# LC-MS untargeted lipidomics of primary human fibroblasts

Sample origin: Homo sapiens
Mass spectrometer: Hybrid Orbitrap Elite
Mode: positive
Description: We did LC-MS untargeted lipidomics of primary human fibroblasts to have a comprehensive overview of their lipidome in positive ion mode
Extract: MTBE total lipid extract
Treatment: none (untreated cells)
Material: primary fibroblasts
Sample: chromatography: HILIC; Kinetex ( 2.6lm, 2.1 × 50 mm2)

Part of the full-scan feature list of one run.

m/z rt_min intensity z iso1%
664.463 2.69 6.9e4 1 33
279.093 2.75 1.1e5 - -
345.134 2.75 3.8e4 - -
666.639 2.75 3.7e4 1 57
269.205 2.75 2.7e4 - -
672.526 2.75 2.2e4 1 33
664.624 2.75 2.2e4 - -
658.510 2.78 4.8e4 1 33
715.064 2.78 3.9e4 - -
713.067 2.78 3.8e4 - -
711.070 2.78 3.4e4 - -
717.061 2.78 2.2e4 - -
709.073 2.78 2.0e4 - -
1060.845 2.80 2.0e4 1 43
644.494 2.82 6.7e4 1 42
279.159 2.83 5.6e4 - -
525.423 2.86 3.1e4 2 59
1032.814 2.87 2.7e4 1 80
616.463 2.89 4.7e4 1 29
486.379 2.89 2.0e4 - -
304.300 2.91 2.3e4 - -
312.238 2.95 3.0e4 - -
239.149 2.97 7.2e4 - -
284.207 2.97 2.5e4 - -
708.489 3.00 4.6e4 1 50
400.342 3.05 2.2e4 - -
702.536 3.06 3.2e4 1 33
561.452 3.08 2.6e4 - -
688.520 3.10 4.9e4 1 29
366.264 3.10 2.1e4 - -
547.436 3.12 2.3e4 2 93
406.202 3.13 3.6e4 - -
722.527 3.13 2.2e4 - -
299.088 3.13 2.1e4 - -
660.489 3.16 2.5e4 1 49
610.577 3.17 3.1e4 - -
884.544 3.17 2.2e4 1 38
470.384 3.19 2.1e4 - -
287.081 3.20 1.9e5 - -
752.515 3.23 3.5e4 - -
639.611 3.23 3.0e4 - -
737.546 3.23 2.0e4 - -
322.191 3.24 3.4e4 - -
478.389 3.24 2.5e4 - -
838.559 3.24 2.1e4 1 40
732.547 3.30 4.2e4 1 32
256.300 3.30 4.0e4 - -
331.209 3.30 3.4e4 - -
228.269 3.30 2.6e4 - -
408.245 3.30 2.3e4 - -
210.185 3.30 2.3e4 - -
279.093 3.31 1.4e5 - -
300.202 3.31 7.1e4 - -
283.175 3.31 5.3e4 - -
356.264 3.31 2.1e4 - -
214.253 3.32 3.9e4 - -
311.129 3.32 2.2e4 - -
269.205 3.32 2.2e4 - -
287.081 3.34 2.0e5 - -
288.290 3.34 2.7e4 - -
591.462 3.35 2.6e4 - -
256.300 3.38 5.4e4 - -
776.573 3.41 2.9e4 1 53
400.378 3.42 4.5e4 - -
372.347 3.42 3.4e4 1 33
346.222 3.42 2.6e4 - -
721.507 3.46 5.6e4 - -
344.228 3.46 4.9e4 - -
475.325 3.48 2.3e4 - -
263.093 3.49 4.6e4 - -
511.396 3.50 2.3e4 - -
453.343 3.50 2.2e4 1 32
319.119 3.50 2.2e4 - -
265.091 3.50 2.1e4 - -
231.067 3.53 2.6e4 - -
287.081 3.54 2.0e5 - -
279.093 3.56 1.1e5 - -
766.559 3.57 1.0e5 - -
399.068 3.57 3.5e4 - -
740.544 3.59 4.2e4 - -
388.254 3.60 4.3e4 1 21
345.134 3.61 1.1e5 - -
305.103 3.63 2.6e4 - -
337.146 3.64 8.6e4 1 22
345.134 3.65 1.3e5 - -
287.081 3.68 2.4e5 - -
432.280 3.71 2.7e4 1 27
832.628 3.72 2.2e4 - -
804.596 3.74 2.3e4 - -
337.146 3.76 9.0e4 - -
566.427 3.76 2.6e4 1 27
287.081 3.79 2.5e5 - -
510.391 3.79 5.9e4 - -
476.306 3.79 2.6e4 - -
892.648 3.80 3.2e4 1 38
615.455 3.80 2.2e4 2 63
346.137 3.80 2.1e4 - -
752.558 3.85 2.6e5 1 72
777.563 3.85 1.4e5 - -
774.543 3.85 1.2e5 - -
202.180 3.85 4.4e4 1 14
936.675 3.85 2.6e4 1 39
750.544 3.86 3.5e5 1 39
748.528 3.86 2.6e5 - -
778.575 3.86 2.3e5 1 48
724.528 3.86 2.2e5 1 47
780.590 3.86 1.1e5 1 57
722.511 3.86 3.2e4 1 37
520.332 3.86 2.5e4 1 23
564.359 3.86 2.0e4 - -
768.554 3.87 7.6e5 1 42
766.539 3.87 2.1e5 1 50
793.558 3.87 4.1e4 1 55
508.376 3.89 1.2e5 1 28
287.081 3.90 2.3e5 - -
732.554 3.90 2.9e4 - -
251.185 3.90 2.3e4 - -
449.337 3.90 2.1e4 - -
345.134 3.93 1.7e5 - -
279.093 3.93 1.2e5 - -
331.209 3.94 2.4e4 - -
287.081 3.97 2.8e5 - -
904.591 3.98 3.7e5 1 48
932.622 3.98 4.5e4 1 57
909.546 3.98 3.7e4 - -
930.607 3.98 2.7e4 - -
887.564 3.98 2.4e4 - -
482.360 4.00 2.2e5 1 23
902.575 4.00 6.9e4 - -
1136.803 4.05 2.3e4 - -
279.093 4.07 1.1e5 - -
287.081 4.11 2.5e5 - -
251.185 4.13 3.1e4 - -
1024.678 4.13 3.0e4 - -
287.081 4.15 2.6e5 - -
236.939 4.17 3.0e4 - -
287.081 4.22 3.0e5 - -
381.869 4.23 3.5e4 - -
331.887 4.23 2.2e4 - -
226.952 4.24 1.6e5 - -
362.926 4.26 8.6e4 - -
294.939 4.26 8.2e4 - -
430.914 4.26 7.8e4 - -
353.869 4.26 2.4e4 - -
285.882 4.26 2.2e4 - -
421.856 4.26 2.0e4 - -
273.167 4.27 2.4e4 - -
840.575 4.28 2.4e4 1 67
838.560 4.28 2.1e4 1 48
812.543 4.30 3.2e4 1 51
279.093 4.34 1.1e5 - -
790.559 4.35 1.6e5 1 45
788.543 4.35 3.3e4 1 55
762.528 4.38 3.2e4 1 48
287.081 4.39 2.9e5 - -
331.002 4.41 3.0e4 - -
287.081 4.42 3.1e5 - -
327.008 4.44 1.1e5 - -
236.939 4.44 3.2e4 - -
324.217 4.44 2.9e4 - -
436.342 4.45 2.9e4 - -
372.066 4.46 2.3e4 - -
329.005 4.48 1.0e5 - -
251.185 4.48 4.3e4 - -
374.063 4.48 2.2e4 - -
277.910 4.50 2.9e4 - -
287.081 4.53 3.2e5 - -
327.008 4.59 9.7e4 - -
329.005 4.59 9.7e4 - -
769.547 4.61 2.3e4 2 58
382.927 4.67 2.8e4 1 21
279.093 4.68 1.3e5 - -
331.209 4.68 2.8e4 - -
392.885 4.68 2.2e4 - -
283.098 4.68 2.0e4 - -
808.585 4.70 8.1e4 - -
810.600 4.70 5.7e4 - -
419.315 4.71 2.4e4 - -
832.585 4.72 6.0e4 1 54
766.575 4.72 2.2e4 1 48
818.606 4.72 2.1e4 1 55
345.134 4.74 1.2e5 1 17
337.146 4.74 6.1e4 1 24
251.185 4.74 4.0e4 - -
808.585 4.75 4.3e5 1 54
810.601 4.76 4.0e5 1 44
836.617 4.76 1.5e5 1 51
834.601 4.78 1.4e5 1 57
796.622 4.79 6.4e4 1 43
822.637 4.79 5.9e4 1 52
795.610 4.79 5.3e4 1 22
822.601 4.79 2.0e4 1 63
806.570 4.81 2.2e5 1 51
820.622 4.81 5.2e4 1 43
796.585 4.81 4.6e4 1 39
792.590 4.81 4.4e4 1 53
794.570 4.81 2.8e4 1 41
785.588 4.81 2.3e4 - -
804.554 4.81 2.1e4 1 57
786.601 4.82 2.4e5 - -
782.570 4.85 3.2e5 1 43
812.617 4.85 8.9e4 1 49
789.619 4.85 7.2e4 - -
794.606 4.86 1.1e5 - -
780.554 4.86 1.0e5 1 39
768.591 4.86 9.3e4 1 41
814.632 4.86 5.6e4 1 54
744.591 4.87 4.8e4 1 36
798.601 4.87 2.3e4 1 36
800.617 4.89 3.5e4 1 55
786.601 4.90 1.6e6 1 51
788.616 4.90 8.0e5 1 47
784.585 4.90 4.6e5 1 43
754.539 4.92 2.6e4 1 38
772.585 4.93 2.2e5 1 43
772.622 4.93 3.5e4 1 44
303.155 4.93 2.0e4 - -
774.601 4.94 2.1e5 1 44
770.570 4.94 2.4e4 1 58
718.575 4.96 7.2e4 1 50
760.585 4.97 3.6e6 1 46
758.570 4.97 7.7e5 1 45
756.554 4.97 7.8e4 1 40
763.595 4.97 3.7e4 1 17
745.557 4.97 2.5e4 - -
731.541 5.00 3.5e4 - -
746.570 5.01 3.7e5 1 41
746.606 5.01 2.4e5 1 45
744.554 5.01 4.1e4 - -
734.569 5.03 4.8e5 - -
732.554 5.04 9.9e5 1 42
730.538 5.04 8.3e4 - -
734.569 5.05 1.2e6 1 43
718.538 5.08 4.5e4 1 45
720.554 5.09 1.7e5 1 41
720.590 5.09 1.3e5 1 43
329.005 5.11 8.6e4 - -
704.522 5.11 4.5e4 1 41
706.538 5.12 3.8e5 1 37
494.812 5.16 5.3e4 - -
287.081 5.20 2.8e5 - -
258.110 5.23 7.5e4 - -
251.185 5.27 4.1e4 - -
337.146 5.29 7.1e4 1 19
331.209 5.29 4.3e4 1 24
273.167 5.29 2.4e4 - -
283.098 5.29 2.1e4 - -
287.081 5.31 2.7e5 - -
279.159 5.34 3.6e4 1 31
251.185 5.40 3.8e4 1 19
287.081 5.42 2.7e5 - -
258.110 5.42 1.1e5 - -
815.700 5.51 3.2e4 - -
258.110 5.53 1.5e5 - -
279.093 5.57 1.2e5 - -
399.068 5.57 3.7e4 - -
392.288 5.60 3.9e4 - -
815.700 5.64 1.6e5 1 38
813.684 5.68 4.5e5 1 45
811.669 5.68 9.3e4 1 56
801.685 5.68 3.8e4 1 66
799.669 5.71 4.7e4 1 47
399.068 5.71 2.8e4 - -
787.669 5.72 1.2e5 1 43
785.653 5.74 5.4e4 1 43
329.005 5.79 8.9e4 - -
258.110 5.81 2.9e5 - -
705.591 5.82 1.8e5 1 34
259.113 5.88 2.5e4 1 21
731.606 5.89 7.4e4 1 33
337.146 5.90 5.4e4 - -
273.167 5.90 2.3e4 - -
399.068 5.92 2.6e4 1 26
494.811 5.93 4.6e4 - -
717.591 5.94 4.6e4 1 43
703.575 6.00 1.1e6 1 42
279.159 6.00 4.3e4 - -
725.557 6.00 2.0e4 1 38
701.559 6.01 5.1e4 1 38
689.559 6.04 4.2e4 1 41
675.544 6.10 4.1e4 1 34
258.110 6.18 1.1e5 - -
273.167 6.23 2.5e4 - -
494.811 6.27 6.7e4 - -
287.081 6.40 2.6e5 - -
251.185 6.41 4.3e4 - -
258.110 6.41 2.9e4 - -
287.081 6.48 2.7e5 - -
279.093 6.48 1.0e5 - -
399.068 6.49 3.6e4 1 31
279.093 6.60 9.3e4 - -
279.093 6.74 1.2e5 - -
399.068 6.75 6.0e4 - -
401.066 6.75 2.8e4 - -
287.081 6.78 2.5e5 - -
279.093 6.85 1.2e5 - -
345.134 6.90 6.6e4 - -
251.185 6.90 4.6e4 - -
337.146 6.92 4.8e4 1 21
331.209 6.97 7.7e4 1 12
273.167 6.97 3.1e4 - -
279.093 6.99 1.5e5 - -
231.067 7.00 3.8e4 - -
287.081 7.01 2.6e5 - -
251.185 7.07 4.0e4 1 15
287.081 7.19 2.6e5 - -
279.093 7.23 1.6e5 - -
331.209 7.23 4.9e4 - -
408.245 7.23 2.5e4 1 26
287.081 7.32 2.6e5 - -
273.167 7.33 3.4e4 - -
287.081 7.41 2.9e5 - -
436.342 7.44 2.2e4 - -
269.205 7.52 3.5e4 - -
201.142 7.52 2.5e4 - -
287.081 7.58 2.5e5 - -
287.081 7.63 2.5e5 - -
279.093 7.67 1.1e5 - -
287.081 7.73 2.7e5 - -
279.093 7.91 9.5e4 - -
494.812 7.91 2.1e4 - -
263.082 7.92 4.7e4 - -
